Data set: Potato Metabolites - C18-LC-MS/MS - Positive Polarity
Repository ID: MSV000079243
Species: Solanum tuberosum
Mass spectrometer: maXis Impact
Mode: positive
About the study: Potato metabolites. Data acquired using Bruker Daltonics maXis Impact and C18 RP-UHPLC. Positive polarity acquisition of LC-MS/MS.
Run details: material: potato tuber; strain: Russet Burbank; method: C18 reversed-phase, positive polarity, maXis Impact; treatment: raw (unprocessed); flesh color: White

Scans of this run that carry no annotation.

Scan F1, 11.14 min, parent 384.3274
Dominant: 384.3275. Minor: 382.3391, 230.8589, 117.9904, 202.9458, 111.0377, 173.0332, 113.0794, 126.0568, 129.0472, 237.9578, 213.8641, 346.9204, 380.8694, 293.8792, 354.0300, 160.0342, 162.0528, 217.0363, 121.0598, 228.1149, 201.9726, 326.1679, 155.0307, 264.0478, 293.0583, 231.0402, 265.1216, 267.2041, 149.0075, 189.0847, 365.3311, 230.0530.

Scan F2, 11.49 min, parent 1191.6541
Dominant: 552.5056. Major: 204.0896, 553.5056. Minor: 554.5113, 261.0375, 144.0643, 329.8558, 1018.4210, 187.0801, 281.2761, 640.1641, 552.6533, 560.3504, 726.6990, 114.0597, 138.0581, 556.3727, 639.0829, 186.0749, 552.7468, 1037.4243, 298.2848, 299.2724, 470.8117, 516.4832, 553.7195, 280.2766, 554.5746, 556.7790, 168.0640, 718.2762, 552.2140, 566.6989, 652.2594, 534.4931. Trace: 988.5606.

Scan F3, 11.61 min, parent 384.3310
Dominant: 384.3273. Minor: 163.1233, 382.3289, 189.9942, 129.0451, 116.9585, 356.9103, 124.0870, 146.0520, 96.0142, 232.9095, 215.8874, 221.0036, 113.0353, 252.9942, 114.0842, 226.1499, 381.8725, 116.0014, 127.0280, 130.0396, 342.2673, 364.3128, 250.9270, 329.9541, 364.8954, 132.0403, 150.0389, 300.7955, 207.9481, 270.8708, 265.1516, 367.2845, 381.3350.

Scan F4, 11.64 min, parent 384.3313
Dominant: 384.3334. Minor: 225.9417, 129.0501, 106.0771, 109.0695, 130.0515, 146.0574, 113.0802, 119.0868, 382.3371, 147.1094, 193.0881, 225.1652, 111.0372, 80.9941, 132.0454, 99.0425, 111.9182, 131.0443, 191.0407. Trace: 148.9698, 247.2408, 248.0325, 282.0825, 301.0072, 228.9042, 253.9133, 266.1444, 145.0164, 171.1149, 127.0240, 146.9961, 147.0564, 248.9728, 283.7781, 258.8608.

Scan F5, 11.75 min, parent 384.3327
Dominant: 384.3357. Minor: 202.8718, 111.0412, 115.0984, 268.9752, 234.8973, 193.1829, 104.9685, 365.3090, 167.0359, 304.6902, 325.1852, 282.0804, 382.3346, 148.0473, 248.9677, 250.1864, 130.0543, 189.1637, 305.9027, 121.1029, 205.8764, 337.1726, 207.0592, 176.0721, 237.0905, 258.9964, 338.3347, 381.3282, 103.0502, 147.1197, 225.9427, 244.0695, 364.3178. Trace: 145.0482, 177.9424.

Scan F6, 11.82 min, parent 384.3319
Dominant: 384.3323. Minor: 130.0574, 98.9498, 158.9963, 143.0862, 129.0516, 317.8050, 382.3313. Trace: 128.0776, 99.0685, 161.9761, 300.7943, 147.0380, 172.9854, 180.1130, 222.1715, 132.9820, 343.9493, 115.9659, 274.9195, 231.9110, 247.8924, 303.1161, 264.8300, 287.0407, 289.0418, 333.2805, 366.3087, 255.0878, 270.1305, 277.2056, 137.0505, 164.1521, 179.0818, 188.0847, 284.1375.

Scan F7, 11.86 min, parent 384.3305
Dominant: 384.3315. Minor: 348.2825, 146.0840, 112.0425, 129.0522, 270.9312, 162.0467, 211.0170, 228.8834, 382.4235, 147.0469, 205.1118, 264.8974, 272.8393, 353.2854, 203.0185, 204.8727, 328.1742, 139.1157, 111.0345, 132.0443, 190.0200, 206.8697, 256.9198, 313.9490, 331.2249, 360.2935, 149.1472, 213.0379. Trace: 207.9780, 211.1441, 235.8697, 316.8835, 364.3187, 382.3356.

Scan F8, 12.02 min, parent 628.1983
Dominant: 355.0719, 281.0547, 299.0615, 223.0625, 357.0697, 267.0006, 285.0116. Major: 356.0720, 225.0428, 224.0681, 341.0115, 371.1034, 359.0295, 343.0091, 207.0357, 429.0910. Minor: 301.0565, 286.0111, 268.9908, 287.0063, 226.0579, 282.0589, 430.0927, 372.1556, 374.0798, 204.0302, 431.0930, 268.0075, 282.9203, 625.4691, 227.0374, 208.9502, 300.0899, 342.0105, 300.0593, 372.0994.

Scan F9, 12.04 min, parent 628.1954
Dominant: 355.0688, 285.0094, 225.0440, 223.0649, 299.0624. Major: 281.0498, 356.0732, 207.0362, 266.9995, 359.0269, 371.1037, 297.0889, 357.0738. Minor: 300.0633, 282.0605, 286.0133, 227.0373, 360.0315, 373.0851, 361.0232, 341.0190, 226.0450, 224.0647, 372.1004, 209.0334, 208.0361, 287.0037, 149.0480, 221.1053, 373.0996, 268.9890, 301.0580, 287.0352, 429.1389, 375.0877, 429.0951.

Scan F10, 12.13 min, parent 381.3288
Dominant: 381.3286, 111.0387. Major: 145.0445, 210.0518, 129.0481, 365.3239, 362.1651, 132.9968, 175.0137, 252.9716, 211.0789, 347.2973, 91.0189, 95.0074, 351.2972, 127.0300, 158.9671, 217.1274, 363.3149, 365.2973, 133.1046, 236.8919, 279.1130, 379.2457, 282.9863, 326.3192, 337.9908. Minor: 162.0530, 176.9736, 131.0252, 247.0892, 354.1839, 188.1429, 149.9533, 185.9864, 202.9801.

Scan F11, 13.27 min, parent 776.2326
Dominant: 355.0662. Major: 359.0304, 299.0603, 429.0923, 281.0543. Minor: 356.0726, 300.0596, 371.1004, 357.0677, 297.0901, 341.0199, 224.0688, 360.0290, 372.1019, 445.1379, 285.0106, 177.0197, 225.0481, 267.0037, 504.1046, 223.0645, 287.0007, 355.7382, 225.9161, 282.0493, 430.0768, 431.0830, 183.9688, 224.0253, 655.4906, 208.0307, 662.9747, 355.4345, 262.0228, 398.9563, 466.8798.

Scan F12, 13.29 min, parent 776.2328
Dominant: 355.0697. Major: 223.0634, 356.0699, 359.0290, 299.0634, 281.0516, 429.0896. Minor: 360.0295, 285.0081, 287.0048, 147.0637, 371.1013, 225.0475, 357.0662, 341.0246, 297.0807, 149.0512, 431.0988, 267.0007, 361.0320, 448.1169, 430.0943, 150.0457, 344.9696, 372.1004, 342.0137, 342.1190, 447.1270, 773.4700, 207.0497, 382.8159, 284.9662, 355.1458, 300.2912, 367.8704, 227.0231.

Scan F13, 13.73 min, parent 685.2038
Dominant: 359.0265, 149.0445, 239.0968, 341.0156, 355.0712, 429.0899. Major: 299.0656, 225.0433, 357.0680, 360.0315, 430.0856, 281.0527, 432.0853, 221.0838, 361.0288, 295.1056. Minor: 147.0654, 222.0808, 342.0205, 148.0712, 400.9846, 474.9985, 285.0093, 286.0062, 167.0553, 300.0609, 665.7933, 226.0440, 191.0407, 683.3787, 207.0352, 223.0751, 491.0460, 141.9145, 224.0645, 227.9859.

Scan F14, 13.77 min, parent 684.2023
Dominant: 359.0293, 355.0690, 221.0853, 341.0172, 360.0298. Major: 429.0865, 356.0709, 225.0470, 430.0895, 285.0084, 207.0322, 299.0579, 239.0954, 149.0443, 281.0514, 150.0476, 431.0921, 167.0545, 343.0140. Minor: 241.0907, 361.0280, 286.0092, 357.0634, 401.0001, 168.0559, 266.9954, 295.1098, 342.0157, 421.0009, 283.0454, 418.9930, 241.1109, 329.0764, 258.9758, 275.1049, 371.7290.

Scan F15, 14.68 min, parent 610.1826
Dominant: 355.0699, 221.0837. Major: 356.0690, 299.0612, 285.0107, 281.0514, 149.0435, 266.9990, 357.0661, 400.9854, 239.0949. Minor: 418.9966, 282.0486, 301.0595, 147.0656, 286.0128, 269.9785, 415.0408, 300.0600, 167.0544, 416.0327, 359.0262, 268.0002, 402.9771, 326.9633, 222.0810, 240.0966, 284.0473, 418.0801, 225.0441, 489.0738, 441.1821, 154.9688, 303.0313, 295.1186, 345.9771.
